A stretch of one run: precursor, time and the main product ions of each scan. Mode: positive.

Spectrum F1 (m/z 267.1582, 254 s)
         m/z       I(rel)
=========================
     81.0701            6
     85.0648            5
     93.0699            7
     95.0494            5
     95.0855            7
     97.0650            7
     99.0442            8
    101.0599            7
    105.0697            4
    107.0855            7
    109.0648            7
    109.1012            5
    111.0805            5
    119.0857            6
    121.1010            8
    123.0807            8
    125.0599           10
    131.0858            5
    133.1010            5
    135.0805            4
    135.1168            5
    145.1011            6
    147.1168            5
    149.0960            9
    163.1117            8
    167.1068            4
    171.1172            6
    173.0963            4
    179.1065            4
    189.1276            8
    191.1069           14
    207.1375            8
    209.1173           50
    231.1384            7
    249.1485           17
    267.1572          100

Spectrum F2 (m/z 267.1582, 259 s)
         m/z       I(rel)
=========================
     81.0702           28
     85.0650           29
     93.0699           18
     95.0491           18
     95.0855           24
     97.0647           18
     99.0440           42
    105.0699           16
    107.0856           33
    109.0647           26
    111.0806           19
    119.0856           19
    121.1011           25
    123.0803           26
    125.0598           19
    133.1012           14
    135.0800           22
    135.1167           16
    145.1013           19
    147.1169           13
    149.0966           25
    161.0959           13
    163.1117           26
    167.1066           20
    173.0961           13
    181.1224           16
    189.1274           23
    191.1063           29
    205.1227           24
    209.1173           60
    213.1272           14
    223.1319           13
    231.1379           42
    249.1487           42
    249.1847           15
    267.1571          100

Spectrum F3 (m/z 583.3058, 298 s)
         m/z       I(rel)
=========================
     79.0544            6
     81.0702            9
     83.0858            6
     95.0855            7
     97.1014            5
    107.0856            7
    109.0651            4
    123.0416           17
    125.0958           10
    145.1017            5
    211.0939           11
    213.1110            6
    305.8558            5
    366.2870            5
    395.2027           15
    583.3051          100

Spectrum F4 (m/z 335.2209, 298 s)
         m/z       I(rel)
=========================
     81.0700           14
     85.0649           17
     93.0700           15
     95.0490            8
     95.0856           15
     99.0804            7
    105.0699            9
    107.0857           20
    109.0649            8
    109.1011            7
    111.0804           20
    119.0855           13
    121.0648           12
    121.1010           15
    123.0804           20
    125.0962           31
    133.1012           15
    135.0802           10
    137.0960            7
    145.1009            7
    147.1169           10
    149.0959           15
    151.1120           14
    157.1008            9
    159.1167           10
    161.0957            7
    163.1116           11
    175.1109           10
    177.1271            8
    189.1274            8
    207.1377            9
    217.1576            7
    235.1691            8
    299.2009           13
    317.2110           32
    335.2198          100

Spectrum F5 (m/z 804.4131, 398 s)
         m/z       I(rel)
=========================
     89.0598            3
    101.0596            4
    111.0438            7
    129.0546            4
    149.0235          100
    167.0341            8
    215.1275            3
    217.0859            6
    235.0968           55
    253.1070            6
    301.2005            4
    303.1600            3
    321.1688            6
    449.2175           19
    535.2920           11
    683.3092            8

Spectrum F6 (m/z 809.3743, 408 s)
         m/z       I(rel)
=========================
    149.0227            6
    184.0734           16
    253.1068            8
    617.0897            6
    809.3712          100

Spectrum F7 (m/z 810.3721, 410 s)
         m/z       I(rel)
=========================
    149.0235          100
    167.0340            6
    185.0601           14
    199.0754           15
    203.0706           23
    217.0860           19
    229.9790            5
    235.0970           24
    253.1068           14
    289.1431            9
    315.2139            7
    321.1697           11
    322.3770            5
    383.1132           13
    442.1326            7
    635.9205            6
    703.2745           26
    737.5901            7
    810.3771           55

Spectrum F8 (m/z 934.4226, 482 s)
         m/z       I(rel)
=========================
    101.0597            7
    149.0235          100
    167.0331            6
    187.9457            6
    199.0751           11
    217.0863           25
    235.0972           47
    383.1142           16
    469.1874            8
    638.5475            6
    758.2609            6
    851.6014            7
    917.4041           11
    932.1329            9

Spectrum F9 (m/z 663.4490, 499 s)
         m/z       I(rel)
=========================
    119.9927            4
    181.0809            5
    204.7620            4
    250.8890            4
    327.0782           48
    383.1414           69
    395.0256            4
    439.2029           92
    495.2665          100
    551.3296           42
    607.3929           31
    663.4496           70

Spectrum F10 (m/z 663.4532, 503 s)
         m/z       I(rel)
=========================
    251.0463            4
    327.0782           48
    383.1409           77
    439.2033           92
    495.2660          100
    551.3287           29
    607.3904           16
    663.4619            7

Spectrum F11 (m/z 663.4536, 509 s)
         m/z       I(rel)
=========================
    327.0781           32
    383.1408           54
    439.2034           74
    495.2658          100
    551.3286           30
    607.3912           18
    663.4558            5

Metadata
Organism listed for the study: Homo sapiens
Mass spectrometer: Q Exactive
This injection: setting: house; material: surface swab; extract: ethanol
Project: Homechem LCMS data
